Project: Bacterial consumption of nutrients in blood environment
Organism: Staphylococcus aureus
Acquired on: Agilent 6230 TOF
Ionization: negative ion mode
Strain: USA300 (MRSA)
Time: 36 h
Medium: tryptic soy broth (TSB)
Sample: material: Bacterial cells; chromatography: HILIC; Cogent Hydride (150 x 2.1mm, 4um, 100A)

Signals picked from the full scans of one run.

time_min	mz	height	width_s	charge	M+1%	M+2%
8.62	242.093	9.5e3	12	-	-	-
8.69	407.202	8.7e3	15	-	-	-
8.70	1141.764	1.3e4	13	1	64	29
8.72	299.153	1.9e4	39	1	16	-
8.72	685.357	8.0e3	18	1	47	-
8.74	672.335	2.4e4	27	-	-	-
8.74	65.999	1.3e4	103	-	-	-
8.75	1195.672	1.2e4	16	1	82	35
8.77	252.145	2.6e4	36	-	-	-
8.77	756.297	2.4e4	25	1	41	-
8.77	321.063	2.0e4	6	-	-	-
8.77	367.140	1.3e4	57	-	-	-
8.77	266.932	7.7e3	112	-	-	-
8.77	611.135	7.4e3	22	-	-	-
8.77	196.025	6.1e3	56	-	-	-
8.79	228.097	2.1e4	31	1	16	-
8.79	673.338	1.0e4	26	-	-	-
8.79	610.116	6.1e3	22	-	-	-
8.79	219.089	6.0e3	38	-	-	-
8.80	740.323	1.2e4	22	1	42	-
8.80	154.038	6.1e3	28	-	-	-
8.82	526.155	1.5e4	19	1	29	21
8.82	650.514	1.4e4	98	-	-	-
8.82	489.205	9.4e3	23	-	-	-
8.82	428.215	7.3e3	32	-	-	-
8.84	677.544	8.8e3	95	-	-	-
8.84	251.099	7.1e3	77	-	-	-
8.85	827.270	7.2e3	12	1	42	-
8.87	488.199	3.0e4	22	-	-	-
8.89	270.879	6.9e3	101	-	-	-
8.90	510.182	8.8e3	21	-	-	-
8.90	587.131	8.1e3	31	-	-	-
8.90	1037.999	7.2e3	77	-	-	-
8.90	154.040	6.3e3	27	-	-	-
8.92	203.102	6.8e3	12	-	-	-
8.94	331.002	1.9e4	23	-	-	-
8.94	120.038	1.3e4	108	-	-	-
8.94	519.241	1.1e4	28	1	29	-
8.95	90.127	7.7e3	11	-	-	-
8.97	310.103	1.2e4	24	-	-	-
8.97	208.082	7.2e3	57	-	-	-
8.97	182.987	6.4e3	119	-	-	-
8.99	284.130	6.5e3	12	-	-	-
9.00	242.112	5.3e4	25	-	-	-
9.00	649.512	3.2e4	95	-	-	-
9.00	177.065	1.1e4	107	-	-	-
9.00	136.985	9.5e3	51	-	-	-
9.00	278.090	6.0e3	35	-	-	-
9.02	280.110	2.5e4	39	1	19	-
9.02	389.039	1.6e4	150	-	-	-
9.02	333.010	1.5e4	11	-	-	-
9.02	805.353	1.3e4	17	1	50	23
9.02	251.097	8.5e3	35	-	-	-
9.02	332.920	6.7e3	48	-	-	-
9.02	178.070	6.7e3	49	-	-	-
9.02	765.305	6.5e3	13	1	47	-
9.04	791.339	1.1e4	18	1	52	29
9.05	186.917	9.6e3	43	-	-	-
9.05	86.988	7.4e3	61	-	-	-
9.07	775.344	1.5e4	15	1	46	22
9.07	276.069	1.0e4	34	-	-	-
9.09	224.076	3.2e4	41	-	-	-
9.09	406.193	1.9e4	28	-	-	-
9.09	573.311	1.5e4	27	-	-	-
9.09	475.218	1.2e4	25	-	-	-
9.09	268.102	9.0e3	38	-	-	-
9.09	111.853	7.7e3	4	-	-	-
9.09	360.186	6.6e3	17	-	-	-
9.09	753.415	6.2e3	14	-	-	-
9.10	796.330	1.2e4	12	1	49	19
9.10	318.108	6.3e3	22	-	-	-
9.12	963.551	1.4e4	23	-	-	-
9.12	207.087	1.3e4	32	-	-	-
9.12	355.196	1.2e4	15	1	25	-
9.12	243.114	9.0e3	12	-	-	-
9.12	589.310	7.6e3	55	-	-	-
9.14	253.093	2.5e4	31	1	17	-
9.14	374.132	1.4e4	17	-	-	-
9.14	474.183	1.3e4	24	-	-	-
9.14	220.071	6.7e3	24	-	-	-
9.17	549.181	2.6e4	10	1	27	-
9.17	243.111	7.8e3	5	-	-	-
9.17	964.554	7.2e3	23	-	-	-
9.17	391.175	7.1e3	14	-	-	-
9.19	481.136	9.8e3	54	-	-	-
9.19	571.163	9.4e3	13	1	32	-
9.20	89.024	1.4e4	68	-	-	-
9.20	343.123	6.8e3	15	-	-	-
9.20	315.989	6.5e3	11	-	-	-
9.22	232.025	3.8e4	11	-	-	-
9.22	300.013	3.2e4	11	1	12	-
9.22	532.251	2.2e4	12	1	41	13
9.22	200.016	1.7e4	13	-	-	-
9.22	573.294	1.6e4	8	-	-	-
9.22	417.191	1.5e4	12	1	30	-
9.22	90.130	8.3e3	6	-	-	-
9.22	315.985	7.3e3	13	-	-	-
9.24	292.064	5.0e4	32	1	14	-
9.24	398.152	5.0e4	12	1	23	10
9.24	611.261	1.2e4	15	-	-	-
9.24	278.031	9.8e3	11	-	-	-
9.24	337.123	7.9e3	16	-	-	-
9.25	783.353	9.4e3	11	1	47	-
9.25	1021.580	8.7e3	9	-	-	-
9.25	221.997	8.0e3	12	-	-	-
9.25	627.238	6.3e3	14	-	-	-
9.25	373.163	6.1e3	10	-	-	-
9.27	435.198	4.3e4	11	1	25	-
9.27	396.164	2.2e4	19	1	31	-
9.27	573.286	1.8e4	19	-	-	-
9.27	317.145	1.5e4	13	-	-	-
9.27	129.973	1.5e4	50	-	-	-
9.27	372.138	1.2e4	16	-	-	-
9.27	601.239	6.9e3	11	1	46	56
9.29	480.131	4.3e4	54	-	-	-
9.29	462.186	9.9e3	12	-	-	-
9.29	218.961	7.1e3	13	-	-	-
9.30	529.261	1.0e4	15	1	44	-
9.30	389.141	8.5e3	6	-	-	-
9.30	564.197	7.1e3	11	-	-	-
9.30	604.239	7.0e3	9	-	-	-
9.30	318.117	6.1e3	7	-	-	-
9.32	288.122	3.8e4	22	-	-	-
9.32	402.116	2.8e4	20	-	-	-
9.32	388.147	2.6e4	11	-	-	-
9.32	336.094	1.2e4	13	-	-	-
9.32	744.336	9.0e3	11	1	49	-
9.34	289.121	8.8e3	24	-	-	-
9.34	216.045	8.6e3	24	-	-	-
9.34	415.191	7.5e3	12	-	-	-
9.35	214.047	2.3e4	22	-	-	-
9.35	290.119	1.3e4	27	-	-	-
9.35	333.025	1.1e4	13	-	-	-
9.37	371.154	1.4e4	7	-	-	-
9.37	258.073	1.2e4	16	-	-	-
9.37	609.247	7.8e3	23	1	42	-
9.37	622.354	7.7e3	10	-	-	-
9.37	462.102	6.7e3	8	-	-	-
9.37	407.150	6.4e3	4	-	-	-
9.39	440.120	1.1e4	7	-	-	-
9.39	426.124	8.4e3	11	-	-	-
9.39	326.096	7.8e3	21	-	-	-
9.39	442.108	6.4e3	6	-	-	-
9.40	404.141	4.3e4	9	1	23	-
9.40	351.094	1.2e4	6	-	-	-
9.40	325.071	6.8e3	10	-	-	-
9.42	514.221	6.0e3	5	-	-	-
9.45	460.200	6.7e3	18	-	-	-
9.45	385.171	6.4e3	9	-	-	-
9.47	576.269	4.6e4	9	1	29	14
9.47	584.301	1.4e4	12	-	-	-
9.47	651.222	1.2e4	11	1	43	-
9.47	323.058	9.6e3	6	-	-	-
9.47	644.246	9.3e3	13	-	-	-
9.47	366.126	8.8e3	8	-	-	-
9.47	704.303	7.8e3	8	1	53	-
9.47	928.363	7.2e3	13	1	50	-
9.47	719.210	6.9e3	11	1	43	-
9.47	693.208	6.8e3	14	-	-	-
9.47	589.298	6.8e3	16	-	-	-
9.49	635.247	3.9e4	11	1	33	16
9.49	620.216	3.8e4	9	1	31	12
9.49	531.195	3.2e4	5	1	31	-
9.49	417.122	2.2e4	9	-	-	-
9.49	333.078	1.9e4	15	-	-	-
9.49	328.089	1.4e4	7	-	-	-
9.49	906.382	1.3e4	11	1	52	-
9.49	401.075	9.0e3	11	-	-	-
9.49	1021.603	8.0e3	14	-	-	-
9.49	711.229	6.5e3	14	1	65	-
9.50	884.399	3.2e4	10	1	48	16
9.50	780.424	2.0e4	14	1	45	16
9.50	569.232	1.2e4	7	-	-	-
9.50	976.547	9.9e3	15	1	64	-
9.50	703.235	8.1e3	13	-	-	-
9.50	448.172	8.0e3	9	-	-	-
9.50	654.293	7.5e3	11	1	39	-
9.50	879.367	6.4e3	5	-	-	-
9.52	824.382	1.6e4	8	1	49	23
9.52	851.362	1.6e4	9	1	49	30
9.52	873.347	1.0e4	9	1	54	55
9.52	525.176	8.4e3	9	-	-	-
9.54	355.101	3.9e4	10	1	21	38
9.54	522.231	2.6e4	8	1	31	-
9.54	557.224	2.2e4	9	1	28	-
9.54	438.233	9.0e3	11	-	-	-
9.55	319.124	4.6e4	11	1	17	-
9.57	370.122	4.1e4	11	1	29	-
9.57	324.115	2.7e4	10	-	-	-
9.57	513.266	2.2e4	7	1	28	-
9.57	495.237	1.8e4	5	-	-	-
9.57	354.101	7.9e3	9	-	-	-
9.57	329.147	7.3e3	17	-	-	-
9.59	490.240	2.7e4	10	-	-	-
9.59	516.211	1.5e4	9	-	-	-
9.59	392.107	1.2e4	10	-	-	-
9.59	491.235	9.1e3	9	-	-	-
9.59	573.312	7.9e3	6	-	-	-
9.59	464.221	7.2e3	5	-	-	-
9.60	314.088	1.6e4	9	-	-	-
9.60	1159.095	9.7e3	76	1	43	-
9.60	496.233	7.1e3	8	-	-	-
9.60	535.245	6.2e3	7	-	-	-
9.62	581.218	1.5e4	9	1	36	-
9.62	283.103	8.6e3	13	-	-	-
9.64	311.025	6.4e3	87	-	-	-
9.65	207.087	1.2e4	19	-	-	-
9.67	810.435	2.8e4	12	1	45	20
9.67	116.927	1.5e4	116	-	-	-
9.67	707.168	6.3e3	13	-	-	-
9.69	571.197	4.2e4	10	1	27	-
9.69	629.153	9.5e3	11	1	41	45
9.69	587.171	8.3e3	9	-	-	-
9.70	445.186	4.5e4	20	1	25	11
9.70	787.313	2.9e4	8	1	37	17
9.70	420.173	1.2e4	16	1	36	-
9.70	809.296	1.1e4	10	1	38	-
9.70	629.157	1.1e4	6	1	37	41
9.70	639.182	1.0e4	11	1	37	-
9.70	831.276	8.9e3	9	1	43	-
9.72	491.185	1.2e4	8	1	28	-
9.72	499.173	8.3e3	15	-	-	-
9.72	513.153	7.6e3	15	-	-	-
9.74	600.297	1.1e4	11	-	-	-
9.74	379.011	6.3e3	40	-	-	-
9.75	253.093	1.9e4	19	1	19	-
9.75	881.472	1.6e4	16	1	44	-
9.75	343.161	9.8e3	14	-	-	-
9.75	563.249	8.0e3	19	-	-	-
9.75	912.425	6.6e3	8	-	-	-
9.75	336.088	6.6e3	11	-	-	-
9.77	475.193	2.8e4	38	-	-	-
9.77	297.098	2.3e4	34	1	18	-
9.77	447.001	6.3e3	28	-	-	-
9.80	495.261	3.3e4	11	1	34	-
9.80	333.028	1.9e4	28	1	34	-
9.80	1135.553	1.3e4	14	1	61	48
9.82	1145.581	6.1e3	16	1	73	-
9.84	280.111	3.0e4	24	1	20	-
9.84	755.355	1.9e4	15	1	42	-
9.85	363.143	1.3e4	19	1	27	-
9.87	474.206	1.1e4	37	-	-	-
9.89	555.257	8.7e3	15	-	-	-
9.89	777.337	7.0e3	14	1	44	-
9.94	614.225	7.5e3	10	1	39	-
9.95	273.075	4.5e4	16	1	15	35
9.95	548.195	3.1e4	10	1	32	-
9.95	570.179	1.1e4	10	1	33	-
9.95	668.304	7.7e3	23	-	-	-
9.95	234.101	7.7e3	7	-	-	-
9.95	357.133	7.4e3	21	-	-	-
9.95	318.117	6.6e3	21	-	-	-
9.97	258.073	1.3e4	21	-	-	-
9.97	385.138	6.0e3	7	-	-	-
9.99	452.250	2.1e4	10	1	27	-
9.99	352.099	1.6e4	15	1	24	-
9.99	283.102	9.5e3	16	-	-	-
9.99	307.112	8.8e3	11	-	-	-
9.99	476.198	8.6e3	38	-	-	-
9.99	372.110	6.7e3	8	-	-	-
10.00	329.146	1.6e4	12	-	-	-
10.00	136.975	8.2e3	21	-	-	-
10.00	240.092	6.8e3	32	-	-	-
10.00	674.281	6.2e3	10	-	-	-
10.02	365.130	1.2e4	12	-	-	-
10.02	550.177	6.6e3	5	-	-	-
10.04	112.937	2.2e4	129	-	-	-
10.04	300.092	1.2e4	16	-	-	-
10.04	142.928	1.1e4	83	-	-	-
10.05	389.116	4.4e4	28	-	-	-
10.05	311.101	4.4e4	29	1	14	-
10.05	65.999	1.0e4	43	-	-	-
10.05	321.128	8.7e3	20	-	-	-
10.07	218.961	1.1e4	51	-	-	-
10.09	142.978	1.6e4	99	-	-	-
10.09	650.515	1.2e4	46	-	-	-
10.09	571.496	1.1e4	94	-	-	-
10.09	390.128	8.8e3	14	-	-	-
10.10	112.039	5.0e4	48	-	-	-
10.10	90.131	9.6e3	18	-	-	-
10.10	513.225	8.6e3	27	1	40	-
10.12	307.066	4.9e4	13	1	20	-
10.12	313.100	1.6e4	29	-	-	-
10.12	894.389	1.0e4	12	1	52	55
10.12	904.416	8.7e3	14	1	57	-
10.12	193.073	8.4e3	20	-	-	-
10.12	509.041	7.5e3	59	-	-	-
10.12	417.169	6.4e3	15	-	-	-
10.12	177.065	6.2e3	50	-	-	-
10.14	836.429	3.8e4	13	1	52	17
10.14	229.046	2.2e4	14	-	-	-
10.14	115.920	1.7e4	108	-	-	-
10.14	431.172	1.0e4	14	-	-	-
10.14	231.046	9.7e3	12	-	-	-
10.14	1037.982	6.6e3	8	-	-	-
10.15	447.210	1.7e4	10	1	26	37
10.15	935.519	1.7e4	10	1	55	-
10.15	239.981	1.0e4	121	-	-	-
10.15	290.072	8.1e3	20	-	-	-
10.17	686.268	1.7e4	12	1	39	42
10.17	696.295	1.4e4	13	1	40	-
10.17	866.406	8.3e3	12	1	53	-
10.17	390.121	6.6e3	6	-	-	-
10.17	432.170	6.4e3	25	-	-	-
10.19	589.311	7.5e3	74	1	46	-
10.19	888.389	7.3e3	11	1	59	-
10.20	288.075	2.2e4	19	1	19	-
10.20	393.154	2.2e4	9	1	22	35
10.20	335.106	1.1e4	11	-	-	-
10.20	146.923	8.7e3	71	-	-	-
10.22	366.092	3.1e4	18	-	-	-
10.22	409.182	1.2e4	15	1	34	-
10.24	601.276	2.0e4	13	1	33	-
10.24	252.097	1.5e4	15	-	-	-
10.24	360.105	9.5e3	34	-	-	-
10.24	1038.000	6.8e3	8	-	-	-
10.24	656.246	6.5e3	8	-	-	-
10.24	479.194	6.3e3	10	1	50	-
10.25	223.082	5.1e4	19	1	14	-
10.25	598.283	3.1e4	10	1	34	12
10.25	145.923	2.3e4	78	-	-	-
10.25	137.967	9.4e3	74	-	-	-
10.25	495.300	8.8e3	52	-	-	-
10.25	291.070	8.2e3	22	-	-	-
10.25	1168.813	7.6e3	13	1	37	-
10.25	403.160	6.3e3	26	-	-	-
10.27	133.923	1.0e4	67	-	-	-
10.30	1165.809	1.9e4	15	1	72	56
10.30	573.318	1.4e4	61	1	43	-
10.30	684.256	7.7e3	12	1	57	-
10.30	694.278	7.0e3	12	1	42	-
10.30	251.089	6.3e3	5	-	-	-
10.32	566.256	7.1e3	13	1	48	-
10.34	1065.926	1.0e4	116	1	44	-
10.35	379.138	1.8e4	11	1	22	39
10.35	463.182	1.7e4	22	-	-	-
10.35	349.127	1.6e4	9	-	-	-
10.35	327.071	1.4e4	10	-	-	-
10.35	238.984	9.8e3	92	-	-	-
10.35	127.014	6.5e3	143	-	-	-
10.37	92.927	2.5e4	82	-	-	-
10.37	204.970	1.4e4	95	-	-	-
10.39	155.011	2.9e4	70	-	-	-
10.39	286.949	2.4e4	47	1	18	17
10.39	154.972	1.5e4	93	-	-	-
10.39	157.009	1.1e4	55	-	-	-
10.40	357.131	8.7e3	31	-	-	-
10.40	160.914	8.0e3	80	-	-	-
10.40	136.975	6.2e3	20	-	-	-
10.42	146.964	1.7e4	23	-	-	-
10.42	411.055	8.5e3	49	-	-	-
10.44	958.972	2.7e4	140	-	-	-
10.44	296.979	6.6e3	54	-	-	-
10.45	136.861	4.6e4	84	-	-	-
10.45	454.182	4.3e4	19	-	-	-
10.45	210.967	4.2e4	58	1	11	-
10.45	129.975	1.7e4	41	-	-	-
10.45	254.058	1.0e4	24	-	-	-
10.45	186.001	9.5e3	40	-	-	-
10.45	182.029	9.2e3	51	-	-	-
10.45	386.193	7.6e3	20	-	-	-
10.45	268.038	7.6e3	48	-	-	-
10.45	138.860	6.6e3	66	-	-	-
10.47	353.009	1.0e4	71	-	-	-
10.47	355.006	7.8e3	77	-	-	-
10.49	252.061	3.0e4	20	-	-	-
10.49	279.081	1.2e4	21	-	-	-
10.49	378.161	1.2e4	18	-	-	-
10.49	403.180	1.0e4	12	1	33	-
10.49	298.051	6.5e3	35	-	-	-
10.50	376.166	2.5e4	20	-	-	-
10.50	595.141	2.3e4	10	1	27	-
10.50	296.054	1.4e4	26	-	-	-
10.50	174.044	1.4e4	22	-	-	-
10.50	176.042	8.7e3	21	-	-	-
10.50	578.284	8.2e3	20	-	-	-
10.50	485.199	6.9e3	13	-	-	-
10.52	376.096	6.3e3	16	-	-	-
10.52	481.182	6.3e3	21	-	-	-
10.54	194.101	1.9e4	23	-	-	-
10.54	455.186	9.6e3	21	-	-	-
10.54	555.132	7.0e3	77	-	-	-
10.54	201.063	6.8e3	20	-	-	-
10.55	184.073	1.5e4	20	-	-	-
10.55	1037.994	6.2e3	24	-	-	-
10.57	983.993	7.1e3	140	-	-	-
10.57	418.182	6.1e3	17	-	-	-
10.59	319.126	6.3e3	9	-	-	-
10.59	509.051	6.2e3	7	-	-	-
10.60	393.151	4.3e4	9	1	25	-
10.60	389.156	2.8e4	7	-	-	-
10.60	631.250	2.5e4	8	1	36	25
10.60	353.181	1.2e4	10	-	-	-
10.60	507.146	1.0e4	8	1	29	-
10.60	400.121	8.3e3	16	-	-	-
10.60	461.142	7.6e3	8	-	-	-
10.60	591.281	7.5e3	11	1	53	-
10.60	209.972	7.3e3	85	-	-	-
10.60	329.151	6.1e3	13	-	-	-
10.62	391.155	1.2e4	10	-	-	-
